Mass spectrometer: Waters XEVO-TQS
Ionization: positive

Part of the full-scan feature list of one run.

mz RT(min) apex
134.103 3.89 3.5e6
156.633 3.89 3.2e6
193.884 3.91 4.8e6
143.127 3.91 4.2e6
184.283 3.91 4.1e6
143.639 3.91 4.1e6
282.659 3.93 4.6e6
149.720 3.93 4.3e6
194.204 3.93 4.0e6
149.272 3.93 4.0e6
176.602 3.93 3.4e6
183.451 3.93 3.3e6
156.889 3.93 3.2e6
85.075 3.93 2.8e6
117.973 3.94 4.8e6
144.536 3.94 4.5e6
97.556 3.94 4.4e6
183.579 3.96 6.0e6
145.176 3.96 5.6e6
279.138 3.96 4.8e6
177.114 3.96 3.9e6
162.137 3.98 6.2e6
177.242 3.98 4.3e6
140.823 3.98 4.2e6
96.468 3.98 4.1e6
124.182 3.98 4.1e6
141.143 3.98 4.0e6
95.380 3.98 4.0e6
150.040 3.98 3.7e6
147.864 3.98 3.3e6
117.653 3.99 4.3e6
156.569 3.99 4.2e6
140.695 3.99 3.8e6
140.887 3.99 3.5e6
144.088 3.99 3.2e6
140.375 4.01 4.6e6
150.104 4.01 3.6e6
143.960 4.01 3.5e6
156.761 4.01 3.2e6
143.768 4.01 3.1e6
